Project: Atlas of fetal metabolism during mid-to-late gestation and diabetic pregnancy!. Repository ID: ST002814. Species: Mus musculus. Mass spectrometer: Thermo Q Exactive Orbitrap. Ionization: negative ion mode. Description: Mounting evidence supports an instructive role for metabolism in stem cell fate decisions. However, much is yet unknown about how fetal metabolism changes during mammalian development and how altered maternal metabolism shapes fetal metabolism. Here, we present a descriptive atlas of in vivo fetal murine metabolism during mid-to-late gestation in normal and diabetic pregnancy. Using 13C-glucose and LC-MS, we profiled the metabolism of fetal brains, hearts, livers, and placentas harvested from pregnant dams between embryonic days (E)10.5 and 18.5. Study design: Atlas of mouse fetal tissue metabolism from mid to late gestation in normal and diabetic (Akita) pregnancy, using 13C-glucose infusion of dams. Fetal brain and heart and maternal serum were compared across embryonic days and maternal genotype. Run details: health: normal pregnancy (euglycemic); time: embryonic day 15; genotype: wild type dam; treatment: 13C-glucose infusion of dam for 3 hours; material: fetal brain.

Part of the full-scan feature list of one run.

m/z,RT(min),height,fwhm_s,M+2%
432.7364,17.09,4.4e4,24,-
179.9095,17.09,4.3e4,28,-
634.6219,17.09,4.3e4,28,-
119.0003,17.09,4.2e4,31,-
138.8979,17.09,4.1e4,28,-
698.6204,17.09,4.1e4,32,-
176.9376,17.09,4.0e4,35,-
660.6650,17.09,3.9e4,31,-
392.7832,17.09,3.8e4,18,-
296.8232,17.09,3.7e4,18,-
141.9534,17.09,3.6e4,31,-
276.8944,17.09,3.4e4,24,-
95.9947,17.09,3.2e4,21,-
598.7288,17.09,3.1e4,28,-
676.6387,17.09,3.1e4,21,-
622.7094,17.09,3.0e4,45,-
362.8593,17.09,3.0e4,14,-
536.7021,17.09,2.9e4,45,-
734.5780,17.09,2.7e4,49,-
401.7832,17.09,2.7e4,14,-
96.0094,17.09,2.6e4,31,-
627.6667,17.09,2.4e4,49,-
306.0759,17.09,2.3e4,152,-
362.7949,17.09,2.3e4,24,-
552.6760,17.09,2.1e4,52,-
222.0200,17.09,2.1e4,77,-
120.9605,17.09,2.0e4,21,-
116.9544,17.15,2.1e5,28,-
172.9160,17.15,1.1e5,95,-
182.9910,17.15,1.0e5,136,-
116.9418,17.15,8.7e4,31,-
194.9482,17.15,8.3e4,56,-
116.9524,17.15,8.2e4,31,-
116.9753,17.15,7.3e4,24,-
116.9494,17.15,5.7e4,21,-
612.6399,17.15,5.0e4,17,-
116.9658,17.15,4.9e4,28,-
638.6831,17.15,4.9e4,21,-
680.6486,17.15,4.6e4,45,-
517.7185,17.15,4.1e4,24,-
576.6826,17.15,3.9e4,18,-
198.8966,17.15,3.9e4,24,-
266.0102,17.15,3.5e4,95,-
244.8923,17.15,3.0e4,28,-
150.9458,17.15,2.9e4,28,-
550.7231,17.15,2.9e4,35,-
712.5964,17.15,2.8e4,28,-
341.8199,17.15,2.8e4,31,-
736.6407,17.15,2.8e4,21,-
509.7315,17.15,2.5e4,45,-
608.6879,17.15,2.5e4,21,-
639.6559,17.15,2.3e4,21,-
756.5589,17.15,2.0e4,45,-
161.0031,17.21,1.1e5,28,-
72.9847,17.21,1.1e5,28,-
183.0295,17.21,1.0e5,62,-
642.6925,17.21,5.2e4,45,-
138.9842,17.21,4.6e4,14,-
150.9581,17.21,4.3e4,56,-
115.0153,17.21,3.5e4,35,-
185.0271,17.21,3.4e4,125,-
130.9738,17.21,3.3e4,35,-
780.6043,17.21,2.9e4,32,-
508.7320,17.21,2.9e4,52,-
516.7193,17.21,2.8e4,45,-
578.6865,17.21,2.6e4,42,-
628.6658,17.21,2.4e4,24,-
802.5860,17.21,2.1e4,32,-
834.5339,17.21,2.0e4,38,-
116.9740,17.27,1.2e5,42,-
611.6920,17.27,2.1e4,28,-
511.7347,17.27,1.9e4,35,-
858.5133,17.27,1.9e4,32,-
281.2480,17.27,1.5e4,67,-
182.9548,17.32,6.8e4,127,-
644.6911,17.32,2.1e4,49,-
740.5857,17.32,2.0e4,35,-
622.6833,17.32,1.8e4,28,-
764.6291,17.32,1.6e4,35,-
704.6292,17.32,1.5e4,21,-
384.8154,17.32,1.4e4,28,-
586.6995,17.38,2.2e4,14,-
878.4969,17.38,1.8e4,31,-
548.7431,17.38,1.5e4,14,-
566.7173,17.44,1.4e4,28,-
160.9425,17.50,2.4e4,14,-
626.7184,17.50,1.5e4,14,-
125.9585,17.55,1.8e4,45,-
650.5957,17.55,1.4e4,25,-
872.4896,17.55,1.3e4,14,-
678.6414,17.62,1.4e4,28,-
736.6396,17.62,1.4e4,14,-
514.7095,17.62,1.2e4,24,-
182.9877,17.67,6.4e4,18,-
534.7109,17.67,1.9e4,21,-
182.9455,17.67,1.9e4,67,-
584.6892,17.67,1.3e4,21,-
314.8505,17.73,3.1e4,63,-
184.9513,17.73,2.1e4,117,-
396.7953,17.73,2.1e4,31,-
470.7605,17.73,1.8e4,24,-
492.7420,17.73,1.4e4,28,-
533.7130,17.73,1.3e4,21,-
508.7153,17.73,1.3e4,24,-
116.9727,17.79,4.0e4,21,-
340.8292,17.79,3.0e4,59,-
94.9547,17.79,1.8e4,63,-
522.7267,17.79,1.5e4,28,-
183.0262,17.85,4.4e4,28,-
116.9455,17.85,3.9e4,17,-
336.8081,17.85,2.4e4,32,-
370.8044,17.85,2.4e4,31,-
294.8509,17.85,1.9e4,39,-
103.9976,17.85,1.9e4,323,-
161.9435,17.85,1.6e4,31,-
238.8843,17.85,1.6e4,28,-
518.7345,17.85,1.6e4,24,-
520.7289,17.85,1.2e4,21,-
380.8218,17.90,2.0e4,39,-
272.8372,17.90,1.6e4,35,-
392.7737,17.90,1.6e4,24,-
270.8483,17.90,1.6e4,24,-
496.7555,17.90,1.3e4,28,-
254.8623,17.96,5.8e4,35,-
376.7993,17.96,2.7e4,32,-
266.8924,17.96,1.7e4,18,-
442.7689,17.96,1.6e4,25,-
324.8557,17.96,1.6e4,39,-
365.9661,17.96,1.3e4,35,-
326.8508,18.02,9.2e4,28,-
182.9377,18.02,6.8e4,39,-
210.9254,18.02,5.8e4,43,-
278.8771,18.02,3.3e4,25,-
320.8335,18.02,3.1e4,28,-
448.7892,18.02,2.8e4,21,-
364.8475,18.02,1.7e4,28,-
256.8629,18.02,1.6e4,28,-
222.9230,18.02,1.6e4,39,-
386.8258,18.02,1.6e4,21,-
338.8442,18.02,1.4e4,25,-
328.8491,18.02,1.3e4,39,-
216.9303,18.08,5.5e4,32,-
366.8432,18.08,2.9e4,25,-
360.8254,18.08,2.8e4,25,-
282.9026,18.08,2.5e4,36,-
184.9887,18.08,2.3e4,25,-
222.9101,18.08,1.9e4,25,-
192.9148,18.08,1.5e4,46,-
426.7951,18.08,1.4e4,25,-
101.9795,18.08,1.2e4,61,-
238.8884,18.15,7.4e4,43,-
330.8592,18.15,2.8e4,71,-
344.8515,18.15,2.7e4,57,-
392.8337,18.15,2.2e4,57,-
250.9183,18.15,2.0e4,43,-
178.9022,18.15,1.8e4,145,-
322.8707,18.15,1.8e4,43,-
95.0038,18.15,1.7e4,78,-
432.8154,18.15,1.6e4,29,-
292.8745,18.15,1.5e4,39,-
492.7903,18.15,1.4e4,18,-
244.9053,18.20,1.3e5,50,-
310.8772,18.20,5.9e4,54,-
270.8927,18.20,5.9e4,46,-
370.8520,18.20,3.0e4,61,-
304.8600,18.20,2.4e4,50,-
350.8695,18.20,2.3e4,54,-
174.9171,18.20,2.1e4,75,-
327.9844,18.20,1.7e4,43,-
352.8404,18.20,1.7e4,64,-
240.8894,18.20,1.6e4,32,-
288.8946,18.26,3.4e4,295,-
410.8222,18.32,1.3e4,61,-
182.9348,18.38,8.2e4,39,-
182.9874,18.38,7.0e4,43,-
184.9309,18.38,2.4e4,39,-
228.9315,18.45,1.0e5,208,-
182.9905,18.45,8.4e4,71,-
266.9289,18.45,2.3e4,270,-
184.9668,18.50,1.2e5,329,-
158.9428,18.50,2.5e4,266,-
188.9383,18.56,1.8e5,300,-
200.9565,18.56,6.2e4,281,-
300.9162,18.56,1.3e4,246,-
206.9489,18.62,7.1e4,300,-
162.9591,18.68,3.8e4,190,-
312.9015,18.68,1.6e4,284,-
316.8920,18.68,1.5e4,222,-
106.0397,18.68,1.3e4,39,-
140.9768,18.80,9.7e4,304,-
376.8599,18.80,3.9e4,286,-
118.9502,18.80,2.1e4,277,-
296.8823,18.80,1.6e4,263,-
294.9030,18.86,3.2e4,200,-
184.8953,18.86,2.4e4,43,-
320.8899,18.86,1.9e4,232,-
224.9148,18.86,1.9e4,225,-
94.9696,18.86,1.7e4,10,-
166.9562,18.97,7.6e4,304,-
182.9562,18.97,6.0e4,49,-
